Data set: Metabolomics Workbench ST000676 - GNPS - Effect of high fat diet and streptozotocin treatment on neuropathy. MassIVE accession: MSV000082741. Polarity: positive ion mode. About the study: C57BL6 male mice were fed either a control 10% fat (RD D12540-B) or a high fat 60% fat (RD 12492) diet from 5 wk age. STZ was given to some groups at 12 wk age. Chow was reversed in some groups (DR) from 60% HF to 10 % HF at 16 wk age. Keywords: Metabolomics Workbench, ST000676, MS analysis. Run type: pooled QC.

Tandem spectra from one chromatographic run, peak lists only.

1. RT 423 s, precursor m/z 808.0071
strong (>30%): 627.5878 789.6398
medium (5-30%): 184.0730 262.2529 263.2569 609.5833 626.5901 645.6039
weak (<5%): 597.5750 749.5180 749.5880

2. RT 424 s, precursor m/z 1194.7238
strong (>30%): 1183.3857
medium (5-30%): 289.1503 937.1052 1050.1895 1087.3264 1120.3635 1120.6986 1123.7244 1173.2495 1177.7185 1183.7234 1189.0559
weak (<5%): 1014.5833 1184.0505

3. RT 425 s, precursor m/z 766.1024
strong (>30%): 388.2893 624.5450 625.5001 625.5441 723.5117
medium (5-30%): 184.0724 378.2854 379.2677 387.2808 387.2974 389.3020 586.5504 623.5671 624.4997

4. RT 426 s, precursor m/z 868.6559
strong (>30%): 683.5962 810.6011
medium (5-30%): 184.0736

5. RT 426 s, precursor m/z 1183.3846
strong (>30%): 1120.3552 1183.3821
medium (5-30%): 289.1508 937.1097 993.6539 1050.1934 1087.3302 1120.6968 1123.7290 1139.3683 1173.2593 1177.7166
weak (<5%): 887.5674 1178.0420

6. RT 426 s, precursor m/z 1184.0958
strong (>30%): 1121.0292
medium (5-30%): 289.1513 937.6086 994.1510 1050.6852 1051.1913 1088.0050 1120.6934 1121.3656 1124.7280 1140.0356 1173.7611 1174.2634 1178.3785

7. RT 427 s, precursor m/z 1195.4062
strong (>30%): 1184.0524
medium (5-30%): 1088.0067 1120.6947 1121.0280 1178.3826 1183.7168 1184.3875 1189.7294 1195.4059
weak (<5%): 289.1505 1121.3582 1140.0403 1178.0417

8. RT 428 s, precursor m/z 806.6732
strong (>30%): 626.5872 788.6405
medium (5-30%): 262.2536 264.2691 608.5762 644.5953

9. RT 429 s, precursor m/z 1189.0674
strong (>30%): 1120.3605 1183.3859 1183.7202
medium (5-30%): 937.1106 1050.2051 1087.3412 1120.7054 1123.7150 1173.2642 1177.7043 1184.0455 1189.0563
weak (<5%): 289.1515 1087.6652

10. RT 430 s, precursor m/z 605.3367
strong (>30%): 271.2054 279.1140 335.1758
medium (5-30%): 215.1429 223.0513 241.0620 243.1750 297.1249 343.0897 361.0962 437.1278 493.1913 549.2505
weak (<5%): 205.0395

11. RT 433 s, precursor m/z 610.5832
strong (>30%): 264.2705 574.5566 592.5654 610.5807
medium (5-30%): 252.2682 282.2811 562.5565 575.4936
weak (<5%): 59.0636

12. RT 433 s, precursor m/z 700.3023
strong (>30%): 313.2755 390.2784 682.5271
medium (5-30%): 311.2550 311.2712 313.2861 364.2633

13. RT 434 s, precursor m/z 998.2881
strong (>30%): 998.2874
medium (5-30%): 355.0718 371.1013 429.0901 445.1212 503.1065 963.2539
weak (<5%): 223.0631 266.9983 281.0513 297.0847 341.0173 415.0363 519.1418

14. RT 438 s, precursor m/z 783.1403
strong (>30%): 264.2675 602.5880 641.5540 764.6423 765.6342
medium (5-30%): 184.0738 584.5651 599.5636 601.5765 603.5742 620.5758 620.6006 621.5891 723.5370

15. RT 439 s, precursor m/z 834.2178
strong (>30%): 834.2144
medium (5-30%): 281.0507 341.0154 355.0704 371.1013 429.0911 445.1208
weak (<5%): 184.0725 223.0643 266.9978 297.0826 447.0938 653.6162 815.6724

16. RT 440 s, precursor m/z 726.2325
strong (>30%): 337.2778 339.2947 585.5082
medium (5-30%): 335.2401 388.2588 388.2741 462.2888

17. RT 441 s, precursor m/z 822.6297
strong (>30%): 822.6296
medium (5-30%): 184.0730 681.5777 764.6047
weak (<5%): 185.0748 763.6032

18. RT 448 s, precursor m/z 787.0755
strong (>30%): 184.0728 768.6360
medium (5-30%): 185.0751 264.2665 588.5678 606.5818 769.6432 787.0718
weak (<5%): 576.5697 589.5773 607.5809

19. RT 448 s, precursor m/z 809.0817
strong (>30%): 628.6025 790.6554
medium (5-30%): 262.2530 264.2687 610.5931 629.6068 646.6117 791.6584
weak (<5%): 282.2785 612.6024

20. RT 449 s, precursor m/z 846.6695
strong (>30%): 661.6132 788.6163
medium (5-30%): 184.0735

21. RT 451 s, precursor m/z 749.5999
strong (>30%): 608.5575
medium (5-30%): 606.5516 607.5535
weak (<5%): 605.5465

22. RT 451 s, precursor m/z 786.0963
strong (>30%): 184.0734
medium (5-30%): 588.5715 605.6028 606.5812 767.6512 768.6329
weak (<5%): 124.9999

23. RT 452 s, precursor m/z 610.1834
strong (>30%): 355.0706 610.1846
medium (5-30%): 221.0849 266.9991 281.0516 339.2885 400.9857 575.5004
weak (<5%): 147.0663 311.2588 371.1023 415.0368 489.0549 577.1268

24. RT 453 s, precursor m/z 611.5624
strong (>30%): 340.2925 355.0707 356.0718 576.5071
medium (5-30%): 221.0849 266.9994 267.9999 281.0511 282.0529 311.2578 312.2624 339.2900 401.9841 594.5173

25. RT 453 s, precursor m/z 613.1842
strong (>30%): 613.1812
medium (5-30%): 355.0716 356.0700 357.0687 358.0677
weak (<5%): 221.0832 222.0860 223.0820 268.0002 268.9973 281.0495 282.0514 283.0511 418.0344

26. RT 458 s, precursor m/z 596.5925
strong (>30%): 578.5817 596.5963
medium (5-30%): 266.2860 284.2933 312.3290
weak (<5%): 284.2784 302.3148 560.5555 560.5758

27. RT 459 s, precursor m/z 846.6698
strong (>30%): 661.6114 788.6154
medium (5-30%): 184.0733

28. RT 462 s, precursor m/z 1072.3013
strong (>30%): 1072.2969
medium (5-30%): 341.0233 355.0701 371.1028 429.0913 445.1170 503.1027 1037.2776
weak (<5%): 221.0855 281.0518 297.0814 415.0242 519.1404 667.1926

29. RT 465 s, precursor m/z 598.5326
strong (>30%): 563.5042 598.5378
medium (5-30%): 299.2576 313.2751 325.2758 327.2885 339.2908 581.5025

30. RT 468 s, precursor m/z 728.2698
strong (>30%): 339.2874 390.2789 587.5366
medium (5-30%): 462.3016 710.5568
weak (<5%): 308.2894

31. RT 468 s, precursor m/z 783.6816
strong (>30%): 603.5890 621.6004 642.5873
medium (5-30%): 264.2687 265.2714 591.5891 602.5892 605.6023 620.6013
weak (<5%): 252.2691 641.5921

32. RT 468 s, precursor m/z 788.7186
strong (>30%): 184.0729
medium (5-30%): 185.0759 770.6611 786.1522
weak (<5%): 124.9998

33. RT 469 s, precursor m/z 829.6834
strong (>30%): 649.6285 811.6689
medium (5-30%): 184.0729 265.2696 629.6014 630.6155 631.6104 647.6057 648.6265 667.6439 769.5259 809.6710
weak (<5%): 794.6823 812.6959

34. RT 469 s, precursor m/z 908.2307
strong (>30%): 908.2374
medium (5-30%): 341.0166 355.0688 371.1013 429.0878 445.1236
weak (<5%): 223.0612 223.0733 266.9974 281.0504 297.0778 503.1224 519.1460 521.1161

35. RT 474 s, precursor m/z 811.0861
strong (>30%): 612.6064 630.6163 792.6685
medium (5-30%): 252.2687 264.2682 282.2790 600.6067 614.6222 631.6252 648.6282 793.6716

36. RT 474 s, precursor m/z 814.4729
strong (>30%): 184.0730 185.0757
medium (5-30%): 125.0000 796.6769 812.0873
weak (<5%): 634.6168

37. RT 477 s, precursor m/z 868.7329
strong (>30%): 792.6703 868.7320
medium (5-30%): 630.6172 810.6813
weak (<5%): 59.0636 264.2686 612.6063 648.6260 865.9625

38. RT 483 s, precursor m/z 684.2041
strong (>30%): 429.0896 684.2040
medium (5-30%): 221.0844 341.0189 355.0698
weak (<5%): 147.0668 207.0332 266.9991 281.0513 295.1050 400.9815 489.0550

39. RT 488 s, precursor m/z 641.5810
strong (>30%): 606.5396 641.5790
medium (5-30%): 338.2751 339.2787 340.2906 340.3054 341.3000 342.3055 343.3088 344.3210 604.5475 605.5419
weak (<5%): 337.2733 623.6050

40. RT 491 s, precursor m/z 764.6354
strong (>30%): 184.0744 467.3739 491.3736 575.5173
medium (5-30%): 185.0806 186.0769 282.2783 465.3538 493.3800 575.4883 579.5186 623.4926 663.4580 747.6088

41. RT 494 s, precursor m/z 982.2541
strong (>30%): 982.2577
medium (5-30%): 355.0697 371.1029 429.0895 445.1166
weak (<5%): 223.0625 266.9955 281.0515 297.0851 341.0184 415.0352 503.1041 519.1360 593.1627

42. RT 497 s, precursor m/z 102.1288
strong (>30%): 60.0470 102.1281
medium (5-30%): 60.0842
weak (<5%): 58.0679

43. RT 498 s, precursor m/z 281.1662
strong (>30%): 149.0232 150.0264 151.0282
medium (5-30%): 205.0860 206.0880 207.0925 281.1657
weak (<5%): 93.0333 121.0287 123.0351

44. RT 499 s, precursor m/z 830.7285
strong (>30%): 184.0732 650.6352 668.6542 812.6886
medium (5-30%): 264.2690 265.2698 631.6218 632.6259 633.6360 649.6289 795.6875 813.6986
weak (<5%): 620.6203 648.6287

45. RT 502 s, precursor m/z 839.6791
strong (>30%): 659.6514 821.7043
medium (5-30%): 264.2687 641.6414 658.6439 677.6597
weak (<5%): 265.2722 292.2994 780.6068

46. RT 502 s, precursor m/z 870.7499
strong (>30%): 794.6854 870.7430
medium (5-30%): 632.6326 812.6974
weak (<5%): 59.0632 184.0730 264.2682 614.6219 650.6384 867.9670

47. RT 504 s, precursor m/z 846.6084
strong (>30%): 661.6104 788.6135
medium (5-30%): 184.0737
weak (<5%): 631.6158

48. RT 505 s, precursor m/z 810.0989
strong (>30%): 184.0735 264.2639 392.2791 419.3477 421.3690 626.5895 630.6179 669.6259 792.6682 792.6954
medium (5-30%): 390.2794 542.3387 626.6398 750.5806

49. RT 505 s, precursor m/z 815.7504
strong (>30%): 184.0733 797.6930
medium (5-30%): 125.0002 184.9624 635.6456 653.6589 813.0992
weak (<5%): 86.0981 184.8563 185.1682 264.2686 633.6393 634.6357

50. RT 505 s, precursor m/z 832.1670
strong (>30%): 184.0734 651.6491 669.6583 832.1663
medium (5-30%): 185.0766 634.6331 650.6399 652.6644 668.6581 670.6638 815.7064
weak (<5%): 633.6300 650.6635 796.6791

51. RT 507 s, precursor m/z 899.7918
strong (>30%): 841.7104 899.7828
medium (5-30%): 184.0735 714.6414 794.6861 812.6852 839.6817
weak (<5%): 632.6414

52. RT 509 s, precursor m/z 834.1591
strong (>30%): 184.0728 654.6670 815.7008 816.6896 816.7270 830.6495
medium (5-30%): 185.0752 186.0771 614.6319 654.6370 774.6345 776.6343 778.6243 830.6881

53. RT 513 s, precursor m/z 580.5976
strong (>30%): 580.6030
medium (5-30%): 268.3006 301.1399 302.1451 562.5912
weak (<5%): 286.3116 300.2076 312.3163 312.3303 563.5726 563.5882

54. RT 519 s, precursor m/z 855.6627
strong (>30%): 714.6418 844.6738 855.6710
medium (5-30%): 184.0726 807.5925
weak (<5%): 683.5899 713.6418

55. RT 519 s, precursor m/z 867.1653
strong (>30%): 683.5929 807.5854
medium (5-30%): 146.9818 661.6082 684.5985 808.5901 867.1669
weak (<5%): 467.2579 662.6144

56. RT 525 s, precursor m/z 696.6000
strong (>30%): 577.5089 696.6050
medium (5-30%): 398.3318 422.3344 423.3380 576.5042
weak (<5%): 395.3209 396.3255 397.3372 399.3354 421.3296 678.6664 679.4351 679.5605

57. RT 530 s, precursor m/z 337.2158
strong (>30%): 59.0630 337.2115
medium (5-30%): 279.0939

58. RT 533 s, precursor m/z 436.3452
strong (>30%): 149.0223 391.2833 436.3421
medium (5-30%): 167.0345 261.1440 279.1510 377.1307 419.2430 419.3072
weak (<5%): 217.0583 261.0453 365.3234 377.1133 401.3128

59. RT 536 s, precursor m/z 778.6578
strong (>30%): 743.6157 778.6645
medium (5-30%): 88.1124 473.3292 547.4617 575.5014 605.5439 743.6439 761.6238
weak (<5%): 221.0499 389.3071 390.2748 519.4575 637.5602

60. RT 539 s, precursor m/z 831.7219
strong (>30%): 690.6450
medium (5-30%): 689.6431

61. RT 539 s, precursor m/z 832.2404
strong (>30%): 690.6470 832.2398
medium (5-30%): 281.0516 355.0706 689.6444 691.6494
weak (<5%): 221.0845 341.0196 415.0360 429.0856 503.1073

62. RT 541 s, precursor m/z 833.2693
strong (>30%): 691.6471 692.6538
medium (5-30%): 184.0736 221.0849 281.0519 355.0704 356.0712 689.6435 690.6441
weak (<5%): 282.0515 341.0170 429.0894 430.0894 504.1061

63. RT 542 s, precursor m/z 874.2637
strong (>30%): 184.0730
medium (5-30%): 185.0756 689.6386
weak (<5%): 125.0002

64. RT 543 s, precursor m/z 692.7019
strong (>30%): 577.5178 692.7014
medium (5-30%): 59.0641 413.2617
weak (<5%): 414.2829 675.4907

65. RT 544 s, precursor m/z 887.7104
strong (>30%): 426.4003 690.6436
medium (5-30%): 184.0729 339.2907 340.2950 425.3970 590.4890 616.5036 689.6370 708.6552 870.7216 880.6753
weak (<5%): 574.4924 707.6533

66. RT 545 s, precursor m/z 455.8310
strong (>30%): 321.2106 455.8333
medium (5-30%): 407.3181
weak (<5%): 124.9985 163.0145 339.2161

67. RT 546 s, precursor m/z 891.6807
strong (>30%): 891.6834
medium (5-30%): 576.5064 856.7522 874.7557
weak (<5%): 504.3416 573.4886 574.4899 575.4993 590.4579 602.5242 618.5082 689.6435 707.4993 872.7083

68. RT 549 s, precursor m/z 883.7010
strong (>30%): 872.7108
medium (5-30%): 184.0730 711.6279 835.6125 883.6964
weak (<5%): 873.7126

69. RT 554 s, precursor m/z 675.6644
strong (>30%): 640.6284
medium (5-30%): 360.3528 675.6663
weak (<5%): 658.6387

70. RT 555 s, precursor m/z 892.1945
strong (>30%): 856.7437 892.1851
medium (5-30%): 504.3479 573.4850 574.4908 575.5024 576.5026 600.5007 601.5192 602.5255 857.7552 874.7574
weak (<5%): 578.5214 590.4495

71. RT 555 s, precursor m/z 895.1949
strong (>30%): 711.6249 835.6171
medium (5-30%): 146.9813 689.6420 712.6298 836.6183 895.1956
weak (<5%): 690.6440 891.8420

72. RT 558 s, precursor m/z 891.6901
strong (>30%): 602.5221 856.7460
medium (5-30%): 573.4861 574.4881 575.5018 576.5066 578.5205 592.5020 599.5004 600.5048 601.5176 604.5372 838.7369 874.7566

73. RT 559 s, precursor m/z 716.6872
strong (>30%): 716.6917
medium (5-30%): 59.0628 601.5159
weak (<5%): 339.2874 378.2860 575.5147 575.5466 601.5552 606.5477 609.2673 699.4792 714.2956

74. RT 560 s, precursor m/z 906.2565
strong (>30%): 906.2587
medium (5-30%): 355.0701 429.0893
weak (<5%): 207.0327 221.0843 267.0002 281.0511 295.1037 341.0178 369.1213 415.0377 503.1085 889.2288 903.3586

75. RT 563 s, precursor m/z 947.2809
strong (>30%): 947.2869
medium (5-30%): 873.7212 894.6749
weak (<5%): 59.0630 184.0739 504.3504 718.6746 718.7106 859.7166 878.7209 887.6277 896.7064 922.7394 938.6341

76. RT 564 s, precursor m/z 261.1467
strong (>30%): 98.9775 139.9997 141.0114 158.9972 159.0309 201.0649 220.0812
medium (5-30%): 99.9754 141.0029 142.0331 160.0323 200.0609 226.1489 226.1739

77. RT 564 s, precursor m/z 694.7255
strong (>30%): 579.5336 694.7178
medium (5-30%): 395.3541
weak (<5%): 59.0646 415.2707 659.6639

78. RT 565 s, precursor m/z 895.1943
strong (>30%): 711.6263 835.6199 895.1920
medium (5-30%): 146.9819 576.5061 577.5097 603.5280 604.5339 605.5414 689.6423 712.6307 836.6158 859.7646 877.7784

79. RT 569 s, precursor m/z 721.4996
strong (>30%): 606.5548 721.5043
weak (<5%): 59.0625 184.0760 185.0764 595.3512 605.5474 605.5781 606.5973 623.4987 623.5375

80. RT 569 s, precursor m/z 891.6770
strong (>30%): 576.5082 578.5206 591.4955 592.5013 617.5128 618.5148 874.7547
medium (5-30%): 575.5006 577.5182 594.5219 603.5341 604.5378 620.5375 891.6760

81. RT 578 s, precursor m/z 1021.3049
strong (>30%): 1002.8710 1021.3058
medium (5-30%): 264.2687 576.5728 1003.8727
weak (<5%): 59.0624 558.5623

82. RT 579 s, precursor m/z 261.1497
strong (>30%): 98.9762 99.9840 158.0040 160.0403 243.1233
medium (5-30%): 95.0879 141.0061 158.9969 173.1322 201.0550 201.0670 201.1791 220.0903 242.9747

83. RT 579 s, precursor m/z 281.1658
strong (>30%): 149.0230 150.0270 151.0282
medium (5-30%): 206.0902 207.0906 281.1642
weak (<5%): 121.0296 205.0861

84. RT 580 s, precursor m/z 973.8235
strong (>30%): 872.7098 886.7206 973.8259
medium (5-30%): 184.0735
weak (<5%): 914.6645

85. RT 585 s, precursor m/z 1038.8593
strong (>30%): 1020.8819 1038.8700
medium (5-30%): 577.5189 602.5889 620.6003
weak (<5%): 313.2745 339.2884 638.6057

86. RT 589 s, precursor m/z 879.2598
strong (>30%): 355.0667 879.2495
medium (5-30%): 281.0497 341.0199 356.0692 371.0946 429.0978 430.0945 445.1274 446.1141 519.1411 579.5225 797.6425 797.6692

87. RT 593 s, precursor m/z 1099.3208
strong (>30%): 1099.3207
medium (5-30%): 264.2679 1080.9297 1081.9253 1095.3818 1095.4146

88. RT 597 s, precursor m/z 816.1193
strong (>30%): 184.0737
weak (<5%): 185.0775 797.6951

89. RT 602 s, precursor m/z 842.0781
strong (>30%): 184.0734
medium (5-30%): 124.9990 523.4703 533.4521 561.5038 571.4803 573.4937 575.5236 599.4882 657.5741
weak (<5%): 423.4385 823.7214

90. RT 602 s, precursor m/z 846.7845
strong (>30%): 547.4692 549.4838 573.4835 575.5001 829.7209
medium (5-30%): 548.4755 550.4893 551.4941 572.4747 574.4907 576.5048 577.5096 601.5158 603.5222

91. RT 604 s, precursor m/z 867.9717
strong (>30%): 88.1127 184.0717 523.4689 552.5084 563.7956 573.4894 595.4699 623.5094 682.5880 684.5865 808.5661 850.7243
medium (5-30%): 89.1149 808.6112
